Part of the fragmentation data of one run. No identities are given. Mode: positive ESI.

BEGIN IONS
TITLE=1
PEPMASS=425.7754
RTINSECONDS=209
120.0800 8
123.1183 39
145.0477 12
153.0519 9
162.0808 8
166.1646 9
184.0922 18
184.1304 11
185.0978 21
199.1127 12
202.1070 100
213.1243 9
216.1258 9
245.1515 18
281.1167 9
285.1815 17
324.2221 10
327.2379 10
331.2232 9
384.2024 12
384.7376 10
402.2038 9
END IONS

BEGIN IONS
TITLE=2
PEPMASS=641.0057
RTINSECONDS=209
157.0794 12
199.1064 13
213.1307 10
219.0965 10
227.1020 11
287.1246 10
288.1443 11
323.2075 12
327.1367 12
363.1426 10
369.2107 10
378.2127 12
388.0493 12
455.9854 14
457.0842 9
514.3315 20
515.3358 11
517.9931 10
540.0027 12
602.0250 100
603.0358 21
641.0003 18
END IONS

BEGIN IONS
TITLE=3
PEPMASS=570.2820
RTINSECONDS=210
133.0508 26
134.0527 7
143.0262 22
144.1022 5
158.0866 5
184.0872 14
202.1010 78
203.1019 14
228.0833 6
228.1298 8
240.1335 7
245.0818 22
246.0912 63
247.0930 8
258.1337 9
262.1307 6
276.1442 100
277.1450 13
278.1431 6
375.2055 10
567.3670 9
570.2885 5
END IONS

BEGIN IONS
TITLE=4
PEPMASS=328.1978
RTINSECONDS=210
102.0921 6
116.1092 6
123.1152 6
124.1213 5
129.1049 4
145.0503 15
156.1005 5
159.0646 6
184.1370 6
186.1010 9
198.1064 5
202.1065 100
203.1102 13
213.1313 5
216.1228 20
227.1329 8
228.1501 5
243.1366 7
245.1485 12
246.1567 5
275.1588 8
278.0873 5
END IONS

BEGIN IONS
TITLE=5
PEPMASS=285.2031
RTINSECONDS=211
99.0445 6
101.0241 5
102.0936 6
121.0988 4
123.1197 6
126.0566 6
127.0336 4
140.1452 4
145.0503 35
157.0934 6
184.1340 18
185.0982 4
186.1077 4
202.1076 74
203.1136 12
203.1498 4
216.1050 82
227.1400 7
228.1226 10
229.1220 5
245.1480 4
285.2028 100
END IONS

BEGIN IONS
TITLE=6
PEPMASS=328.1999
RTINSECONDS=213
102.0942 15
116.1033 11
123.1174 21
126.0583 9
143.0978 15
145.0506 33
166.1578 8
178.0497 15
180.1014 9
201.1256 8
202.1098 100
203.1140 16
216.1208 13
227.1369 15
228.1291 8
233.0954 12
234.1154 18
245.1479 10
246.1319 10
255.9897 9
258.0231 12
284.1783 8
END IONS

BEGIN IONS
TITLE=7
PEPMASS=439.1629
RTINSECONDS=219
102.0912 3
120.0814 2
123.1172 3
202.1104 4
211.0589 2
216.1218 3
221.0557 3
223.1532 2
228.1231 3
231.0912 5
232.0893 2
239.0573 19
240.0660 2
257.0701 45
258.0689 4
275.0814 100
276.0827 9
285.1810 2
293.0967 3
298.0964 3
439.1567 2
END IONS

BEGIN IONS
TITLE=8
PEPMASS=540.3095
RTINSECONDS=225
126.0236 4
127.0329 12
139.1143 2
145.0460 3
155.1104 2
185.0974 100
186.1047 40
187.0947 4
187.1091 4
230.0959 8
293.2114 5
324.2107 8
325.2131 3
437.2425 2
496.3185 29
497.3205 9
498.3296 4
END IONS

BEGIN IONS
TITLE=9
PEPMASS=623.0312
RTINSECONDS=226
269.9368 4
289.9435 8
290.9256 5
311.9458 4
329.9569 4
331.9530 12
333.9507 5
351.9597 8
373.9640 5
393.9706 24
395.9672 4
413.9760 14
415.9708 16
455.9873 20
457.9821 7
475.9940 22
477.9879 44
478.9878 4
540.0054 100
541.0093 12
558.0159 35
623.0310 93
END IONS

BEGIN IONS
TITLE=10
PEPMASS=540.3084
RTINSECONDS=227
103.0423 2
126.0225 3
127.0347 10
139.0772 2
139.1117 2
145.0466 4
184.0821 2
185.0982 100
186.1047 25
187.0986 4
230.0956 8
293.2163 4
324.2113 13
325.2192 2
419.2320 5
437.2321 2
437.2595 2
438.2489 2
496.3174 24
497.3239 7
498.3271 8
499.3346 3
END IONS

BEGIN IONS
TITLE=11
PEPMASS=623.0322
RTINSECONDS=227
269.9380 4
289.9430 7
291.9380 4
329.9584 5
331.9529 11
333.9507 4
351.9594 8
353.9551 5
373.9632 5
393.9694 23
395.9675 4
413.9760 15
415.9726 13
455.9883 19
457.9811 5
475.9939 21
477.9893 39
478.9870 5
540.0064 100
541.0090 11
558.0156 36
623.0317 96
END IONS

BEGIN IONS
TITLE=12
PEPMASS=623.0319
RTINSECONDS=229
230.0957 4
245.9361 4
287.9460 5
289.9418 7
291.9398 5
331.9536 14
333.9470 4
351.9583 10
353.9564 5
373.9658 5
393.9696 22
413.9769 16
415.9721 16
455.9874 20
457.9827 7
475.9928 26
477.9887 42
478.9890 5
540.0050 100
541.0042 12
558.0158 34
623.0316 90
END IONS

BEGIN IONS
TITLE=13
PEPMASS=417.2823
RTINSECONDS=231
123.1228 5
139.0455 5
143.0276 5
148.0782 7
154.1271 8
157.0756 6
185.0969 20
187.1046 5
202.1087 9
216.1269 8
261.1578 5
264.0234 5
271.1168 5
281.0500 5
286.0583 9
302.1075 7
331.2079 5
337.2020 6
383.2017 6
403.2181 5
415.1878 11
417.2778 100
END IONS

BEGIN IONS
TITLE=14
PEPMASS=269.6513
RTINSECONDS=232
105.0714 5
126.0275 10
127.0339 69
131.0880 6
137.0957 4
141.0930 4
151.1116 4
153.0112 5
171.0235 14
175.1169 6
177.0928 4
179.1074 11
185.0985 59
186.1053 100
187.1072 16
188.1097 4
193.1210 12
207.0945 7
230.0950 32
232.0949 4
233.1135 3
261.1454 4
END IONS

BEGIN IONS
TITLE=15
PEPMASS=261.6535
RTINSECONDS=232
102.0936 4
107.0550 3
123.1167 3
125.0204 3
126.0247 12
127.0328 15
145.0475 2
157.0677 4
185.0979 100
186.1053 18
187.1040 4
188.0999 2
202.1072 10
230.0993 5
END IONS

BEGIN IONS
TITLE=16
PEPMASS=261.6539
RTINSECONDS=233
102.0913 8
105.0770 3
107.0862 4
123.1172 8
125.0200 4
126.0260 7
127.0318 8
128.0239 2
128.0399 3
143.0985 3
145.0525 5
153.0084 3
157.0685 4
161.0901 2
170.0767 10
171.0777 3
185.0992 100
186.1028 35
187.0956 4
202.1075 15
203.1461 3
230.0925 4
END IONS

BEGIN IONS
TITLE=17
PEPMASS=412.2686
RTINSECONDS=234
120.0809 2
153.1268 4
154.1238 17
163.1011 3
167.1395 2
170.0808 4
185.1001 9
186.1045 2
194.1522 3
198.1823 3
222.1551 2
240.1592 100
241.1651 17
242.1740 2
256.1874 3
412.2702 4
END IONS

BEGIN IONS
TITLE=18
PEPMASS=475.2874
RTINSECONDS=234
217.1043 4
261.1325 8
275.1099 65
275.2061 1
276.1103 7
277.1084 2
317.1712 2
399.2746 2
417.2886 2
439.2621 5
457.2773 53
458.2808 14
459.2837 4
473.2541 2
475.2868 100
END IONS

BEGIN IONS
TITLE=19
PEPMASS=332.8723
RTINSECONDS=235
123.1163 34
124.1219 14
143.0996 9
145.0534 14
158.0769 9
159.0649 44
170.0766 7
172.0996 7
184.0996 12
202.1087 100
216.1222 99
217.1228 13
218.1297 8
227.1360 10
228.1207 21
230.0852 7
238.0589 6
245.1516 15
251.0712 6
275.1627 7
285.1826 6
324.2194 12
END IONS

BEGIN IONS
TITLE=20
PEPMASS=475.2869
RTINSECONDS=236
217.1034 3
275.1101 100
276.1120 12
399.2715 3
417.2805 4
439.2652 23
440.2692 5
457.2758 58
458.2798 12
459.2842 3
475.2868 84
END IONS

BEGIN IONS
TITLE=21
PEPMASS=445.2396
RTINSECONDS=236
95.0545 3
108.0494 3
120.0818 4
154.1275 3
166.0933 3
202.1040 8
216.1244 4
217.0958 3
231.0833 51
232.0864 3
234.0829 3
239.0930 3
240.1618 27
241.1595 5
272.1885 3
282.8762 3
306.6973 3
387.2376 5
388.2389 3
427.2262 6
428.2372 6
445.2407 100
END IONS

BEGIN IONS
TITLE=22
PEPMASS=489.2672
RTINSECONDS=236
138.0248 8
184.0280 4
185.1001 5
186.0220 5
193.1186 4
216.1252 4
217.1031 5
232.1113 7
243.0984 6
245.0700 4
249.0528 6
250.0317 4
265.0933 6
275.1125 94
276.1134 12
415.1909 6
433.2498 5
433.2832 4
471.2556 31
472.2536 6
473.2618 4
489.2693 100
END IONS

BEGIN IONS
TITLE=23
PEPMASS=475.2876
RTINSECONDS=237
217.1058 5
261.1319 6
275.1091 100
276.1122 10
417.2834 5
439.2664 16
440.2704 4
457.2758 45
458.2745 12
473.2785 2
475.2862 99
END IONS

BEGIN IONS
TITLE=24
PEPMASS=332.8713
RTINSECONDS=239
102.0887 13
107.0909 6
115.0378 9
116.1169 7
123.1189 39
124.1216 13
127.0395 7
140.1470 13
143.0974 7
145.0533 21
154.1531 8
184.0936 11
185.1011 6
194.1271 9
202.1079 100
216.1239 65
217.1147 9
228.1217 11
245.1444 11
258.1753 6
324.2194 12
327.2241 9
END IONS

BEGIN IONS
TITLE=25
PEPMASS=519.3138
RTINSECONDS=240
261.1326 5
319.1355 95
320.1428 13
321.1450 3
443.2944 4
461.3094 6
483.2908 20
484.2894 7
485.2994 2
501.3011 42
502.3094 15
519.3135 100
END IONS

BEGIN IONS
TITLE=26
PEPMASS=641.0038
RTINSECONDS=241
136.1351 7
193.1074 8
213.1174 8
221.1376 7
246.1079 7
299.1341 8
449.1772 7
462.1314 7
477.9857 14
540.0108 8
546.2216 8
582.0139 8
602.0269 100
603.0216 12
609.2651 7
622.0240 30
637.4160 7
637.9696 9
638.2542 8
638.3977 10
639.4211 10
640.9969 11
END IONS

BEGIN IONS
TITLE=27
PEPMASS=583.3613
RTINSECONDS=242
123.1181 22
145.0432 7
157.0756 12
159.0665 6
168.1353 11
173.0954 6
201.1279 8
202.1105 21
213.1257 13
216.1236 100
217.1308 20
229.1273 8
232.0970 6
233.1068 9
246.0959 11
298.1955 7
369.2412 38
410.1816 8
558.0096 10
580.3099 6
581.3536 7
583.3561 29
END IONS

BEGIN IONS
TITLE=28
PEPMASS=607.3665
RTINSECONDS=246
187.1410 1
202.0701 1
207.0912 1
245.1010 1
327.1092 1
349.1750 2
368.2070 1
369.2069 1
379.1602 1
407.1149 2
407.1869 14
408.1886 3
477.2749 1
531.3516 3
532.3591 1
549.3535 1
571.3424 8
572.3564 4
589.3574 22
590.3640 6
592.2860 1
607.3655 100
END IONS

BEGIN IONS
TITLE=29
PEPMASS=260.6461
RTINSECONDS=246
107.0515 24
121.0662 9
126.0254 31
127.0334 25
135.0821 5
147.0828 5
149.0949 5
170.0148 6
170.0766 19
171.1192 8
176.1167 5
177.1266 34
178.1310 5
185.0982 100
186.1048 27
187.0991 10
191.1390 5
217.1242 6
229.0888 24
230.0964 12
235.1331 45
236.1355 9
END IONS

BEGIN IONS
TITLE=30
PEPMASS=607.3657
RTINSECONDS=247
112.0888 7
149.0507 6
188.0923 6
202.0916 7
211.1105 7
255.1304 6
257.1000 8
257.1504 6
262.9777 6
272.1598 6
349.1618 6
371.1514 6
407.1835 12
412.9228 6
452.3006 6
549.3824 6
568.3391 7
571.3355 6
572.2455 6
589.3632 27
590.3555 15
607.3643 100
END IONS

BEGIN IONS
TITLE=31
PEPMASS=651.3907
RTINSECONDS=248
109.0945 1
135.1219 1
143.1168 1
209.1183 1
213.1246 2
268.0940 7
269.0930 2
273.1055 1
288.1946 1
289.1339 1
337.2117 1
367.1370 1
451.2161 15
452.2200 4
522.1460 1
593.4020 1
615.3389 1
615.3762 3
633.3820 20
634.3911 8
635.3923 2
651.3923 100
END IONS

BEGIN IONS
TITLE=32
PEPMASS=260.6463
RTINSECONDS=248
102.0932 11
107.0497 18
126.0261 32
127.0336 45
129.0699 9
143.0265 7
157.0690 11
170.0745 53
171.1198 9
177.1305 39
185.0982 100
186.1075 24
187.0995 13
191.1472 9
199.1115 7
202.1088 16
209.1173 8
229.0894 37
230.0987 10
235.1325 44
236.1327 12
249.1474 11
END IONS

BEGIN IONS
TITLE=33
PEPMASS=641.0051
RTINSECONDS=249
175.0819 11
189.1215 9
198.1701 12
201.0302 12
241.1505 14
247.0775 10
251.0540 9
269.0487 10
330.0756 40
350.0585 12
427.2326 14
454.2214 10
511.2343 18
525.2361 10
540.0107 11
557.2002 9
602.0260 100
603.0240 22
621.3453 10
622.0295 12
638.2627 10
638.4180 9
END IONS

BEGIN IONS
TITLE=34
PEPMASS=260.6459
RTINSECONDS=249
107.0499 15
123.1204 4
126.0239 21
127.0341 17
133.0648 4
152.0074 6
163.1133 4
170.0155 3
170.0742 29
171.1183 4
177.1277 28
185.0988 100
186.1036 17
187.0931 5
189.1282 8
202.1078 4
217.1242 8
229.0888 14
230.0938 3
235.1332 35
236.1365 5
249.1486 3
END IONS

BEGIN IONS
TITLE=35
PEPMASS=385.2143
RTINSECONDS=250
102.0904 7
115.0354 13
127.0334 7
145.0513 12
151.1142 14
157.1096 7
171.0938 12
175.0972 8
177.0938 7
179.1116 12
185.1016 7
202.1066 42
209.1033 7
243.0515 20
245.1893 12
253.0997 75
254.1091 13
271.1122 100
273.1084 11
273.1895 9
369.2227 8
385.2195 22
END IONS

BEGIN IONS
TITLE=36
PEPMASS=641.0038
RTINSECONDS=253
102.0976 8
155.0389 7
175.0928 8
198.0867 8
225.9618 7
288.1060 9
294.1377 7
303.1738 8
355.1841 9
384.2473 9
457.2748 7
474.2126 9
540.0096 11
562.0201 8
582.0216 8
593.2979 8
602.0236 100
603.0408 15
631.0028 8
637.9825 10
638.2872 11
641.0054 16
END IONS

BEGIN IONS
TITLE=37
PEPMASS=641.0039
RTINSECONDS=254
186.1045 16
198.1824 11
202.0781 11
266.0588 12
274.2217 11
278.0724 11
280.1248 11
292.1140 12
296.0809 25
346.0659 53
356.1074 12
358.0141 13
359.0742 13
399.0673 12
467.2348 11
479.1810 11
520.9899 14
574.9667 11
582.0239 14
602.0167 100
603.0355 19
641.0018 23
END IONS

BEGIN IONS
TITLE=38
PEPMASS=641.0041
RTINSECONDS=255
129.1008 8
187.1525 7
198.1850 9
231.0575 9
233.0564 9
279.9817 10
296.0886 15
310.0363 13
337.2130 8
346.0687 52
347.0691 13
348.0710 11
365.1700 8
389.1747 9
403.9292 7
517.9940 10
539.9944 8
602.0215 100
603.0262 13
637.9814 9
638.2930 9
639.2728 8
END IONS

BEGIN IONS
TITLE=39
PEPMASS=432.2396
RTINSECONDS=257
120.0823 23
163.1118 23
198.1859 61
199.1936 18
209.1190 23
231.0818 57
242.1304 24
243.1410 26
245.0604 21
257.1430 17
275.2164 22
276.1844 17
293.2125 77
296.2309 19
304.1115 22
331.2097 20
351.2170 18
373.2499 22
396.2523 19
413.2504 100
414.2680 32
430.2513 21
END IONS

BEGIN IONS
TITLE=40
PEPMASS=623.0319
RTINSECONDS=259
125.9920 4
287.9472 5
289.9420 7
290.9263 4
329.9571 5
331.9536 12
333.9488 4
351.9596 10
353.9544 5
373.9631 5
393.9691 22
413.9764 18
415.9715 14
455.9872 22
457.9824 7
475.9919 21
477.9891 39
478.9864 4
540.0055 100
541.0078 12
558.0157 34
623.0315 98
END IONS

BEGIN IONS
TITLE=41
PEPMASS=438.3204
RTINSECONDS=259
96.0566 4
97.1006 4
127.0763 4
143.0924 4
151.0860 4
151.1565 5
153.0500 5
169.0947 6
195.1409 15
196.1355 5
200.0665 4
282.1608 5
291.1568 5
298.1989 48
299.1787 7
299.2043 15
338.2318 100
339.2323 25
372.9854 4
388.2509 8
405.0733 4
438.3189 56
END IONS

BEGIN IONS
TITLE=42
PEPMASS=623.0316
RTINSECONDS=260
287.9477 5
289.9423 7
290.9282 4
291.9412 4
329.9556 4
331.9552 13
351.9618 10
352.9444 4
353.9546 5
373.9640 5
393.9714 25
413.9756 16
415.9717 14
455.9884 23
457.9822 7
475.9941 23
477.9901 38
478.9917 5
540.0061 100
541.0106 13
558.0177 35
623.0327 93
END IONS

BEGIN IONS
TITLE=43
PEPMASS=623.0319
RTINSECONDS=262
287.9461 4
289.9465 6
331.9535 11
333.9489 4
351.9584 7
353.9553 6
373.9658 4
393.9700 22
395.9675 5
413.9761 14
415.9733 15
455.9870 20
457.9827 7
475.9933 21
477.9885 35
478.9861 4
540.0052 98
541.0093 13
558.0166 32
559.0195 4
623.0306 100
END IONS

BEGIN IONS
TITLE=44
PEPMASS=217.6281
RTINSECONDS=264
107.0526 5
109.0648 8
115.0332 9
121.0667 20
121.0998 14
126.0265 37
127.0338 100
128.0337 5
142.0161 8
149.0990 20
163.1089 5
170.0768 7
185.0915 10
186.1060 40
187.0640 5
188.1256 5
191.1433 60
192.1453 10
193.0669 15
193.1585 6
207.0864 5
208.0681 7
END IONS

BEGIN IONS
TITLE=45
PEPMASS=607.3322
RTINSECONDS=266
123.1136 21
202.1093 24
223.1427 23
228.0891 39
247.0805 22
257.0324 21
279.1667 26
349.1821 41
407.1914 87
408.1993 22
437.3714 21
451.2119 74
459.3029 23
477.0032 24
531.3628 21
549.3242 44
549.3735 26
561.2707 21
589.3618 100
590.3299 25
590.3624 39
605.3130 27
END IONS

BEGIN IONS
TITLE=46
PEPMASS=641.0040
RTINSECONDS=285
115.0840 10
116.0749 9
167.1119 10
175.1206 9
203.1331 9
216.1235 12
293.0728 9
298.2015 13
299.0801 14
315.1229 12
381.1580 10
383.1432 12
410.1917 10
426.2596 12
457.1237 11
482.2635 11
580.2586 9
582.0126 21
602.0152 100
603.0243 16
619.9661 9
640.9957 16
END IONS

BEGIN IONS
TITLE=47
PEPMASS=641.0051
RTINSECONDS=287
103.0538 15
118.9191 17
153.1043 11
184.1684 10
198.1248 12
216.1241 17
218.0391 10
264.1031 17
285.0952 16
331.2169 19
362.1284 12
396.2385 10
440.2511 11
448.0779 10
505.2977 11
538.2264 10
602.0244 100
603.0263 21
638.3239 11
638.9377 11
639.3027 12
641.0115 39
END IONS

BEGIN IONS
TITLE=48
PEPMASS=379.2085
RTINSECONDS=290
115.0698 10
145.0502 14
149.0127 6
202.1037 17
204.0877 7
218.1172 6
231.0530 7
234.0853 7
235.0998 6
247.0931 100
248.0968 16
257.0709 9
261.1061 17
264.0811 7
266.1069 7
279.1196 53
284.1883 6
302.0353 7
324.2144 11
331.2207 10
337.1967 12
351.2193 6
END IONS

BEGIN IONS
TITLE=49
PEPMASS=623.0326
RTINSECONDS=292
269.9374 6
287.9476 5
289.9432 7
290.9294 5
291.9364 5
331.9531 13
351.9607 9
353.9557 5
373.9646 4
393.9707 23
395.9656 5
413.9753 13
415.9729 15
455.9870 20
457.9817 7
475.9932 25
477.9890 42
478.9855 5
540.0071 100
541.0110 12
558.0168 35
623.0341 97
END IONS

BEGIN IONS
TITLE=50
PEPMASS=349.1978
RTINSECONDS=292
95.0546 8
107.0524 6
119.0868 6
129.0727 5
133.0678 7
137.0984 7
145.0522 11
187.1063 6
190.1692 6
202.1099 26
233.0737 10
235.0786 7
236.1057 6
245.1543 6
257.1108 9
258.1693 12
259.1636 5
299.0901 8
307.1578 6
325.0582 6
333.2046 10
349.1996 100
END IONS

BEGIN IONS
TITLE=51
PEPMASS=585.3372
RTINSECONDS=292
99.0479 3
102.0932 4
111.0867 2
123.1191 8
124.1208 3
159.0665 10
163.1469 3
202.1079 10
216.1226 100
217.1267 10
218.1243 2
242.1395 11
243.1459 2
287.0841 2
298.1739 2
324.2159 4
349.1983 16
350.2060 3
371.2285 5
385.2717 3
558.0376 4
585.3329 6
END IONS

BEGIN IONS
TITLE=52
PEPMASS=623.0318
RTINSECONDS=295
269.9363 4
287.9462 4
289.9442 7
290.9256 4
331.9523 11
333.9480 4
351.9594 8
353.9535 5
373.9647 4
393.9701 19
395.9647 4
413.9750 17
415.9713 15
455.9867 19
457.9815 6
475.9928 22
477.9881 43
478.9896 5
540.0063 100
541.0056 13
558.0160 33
623.0326 96
END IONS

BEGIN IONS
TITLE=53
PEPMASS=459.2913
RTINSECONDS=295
184.1330 4
186.0749 7
191.1059 4
199.1543 5
202.1050 7
206.1940 4
217.0972 9
221.1358 4
224.1100 5
245.0758 8
249.0455 4
263.0845 6
267.0537 4
275.1100 100
276.1078 4
383.2811 5
401.2848 7
441.1935 4
441.2837 65
442.2805 17
443.2912 4
459.2888 31
END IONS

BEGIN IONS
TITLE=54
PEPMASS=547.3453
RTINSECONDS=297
184.1705 1
193.0826 2
305.1584 5
363.1624 59
364.1683 11
365.1654 3
402.2245 1
471.3339 10
472.3304 1
489.3412 4
490.3435 3
529.3356 62
530.3389 23
531.3379 4
547.3463 100
END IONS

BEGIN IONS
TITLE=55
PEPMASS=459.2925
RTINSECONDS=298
115.0856 3
123.1201 4
124.1260 4
127.0352 3
152.0721 3
158.0851 3
161.0398 3
188.0896 3
202.1198 3
216.1171 4
217.1101 4
275.1111 100
276.1171 14
335.1884 4
347.1634 3
354.1977 4
383.2623 4
383.2958 3
401.2377 3
441.2798 66
442.2875 18
459.2932 43
END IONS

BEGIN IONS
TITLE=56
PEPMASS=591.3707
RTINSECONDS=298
202.1081 1
349.1814 3
407.1885 26
408.1923 5
515.3557 4
533.3646 3
534.3660 2
573.3594 44
574.3615 13
575.3627 4
591.3721 100
END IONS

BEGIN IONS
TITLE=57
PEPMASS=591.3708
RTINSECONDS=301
349.1846 2
365.1651 2
407.1880 26
408.1927 2
409.1925 1
515.3553 3
533.3638 3
534.3627 1
573.3596 44
574.3653 11
575.3635 3
576.3669 1
591.3698 100
END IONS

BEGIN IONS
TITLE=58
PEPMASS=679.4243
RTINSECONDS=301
103.0402 2
135.0643 1
225.0833 1
230.1173 1
236.1283 1
313.1051 1
335.2123 1
349.1933 1
351.2147 1
365.1598 1
379.2066 1
387.1497 1
437.2318 1
495.2397 3
496.2399 1
621.4252 3
622.0089 1
661.4102 18
662.4141 5
663.4172 2
677.4049 1
679.4253 100
END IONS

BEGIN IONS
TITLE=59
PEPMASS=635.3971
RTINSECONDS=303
277.1807 1
393.2193 1
451.2153 11
452.2149 2
453.2129 1
559.3792 2
577.3915 2
578.3889 1
617.3871 27
618.3880 7
619.3962 2
633.3718 1
635.3969 100
END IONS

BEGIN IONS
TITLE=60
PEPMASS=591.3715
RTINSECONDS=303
130.0508 9
133.0880 7
165.1285 8
171.0784 5
177.1220 11
189.1329 5
239.1385 7
245.1855 5
259.0544 5
267.2128 5
280.0851 6
295.2460 8
331.0845 5
349.1788 13
385.1959 6
407.1906 14
408.1979 8
417.2022 6
449.1706 5
573.3683 17
574.3764 8
591.3717 100
END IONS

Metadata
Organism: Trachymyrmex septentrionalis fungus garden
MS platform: maXis
Sample: method: C18 reversed phase, ESI positive, maXis Q-TOF; material: fungus garden; extract: dichloromethane:methanol 2:1
Project: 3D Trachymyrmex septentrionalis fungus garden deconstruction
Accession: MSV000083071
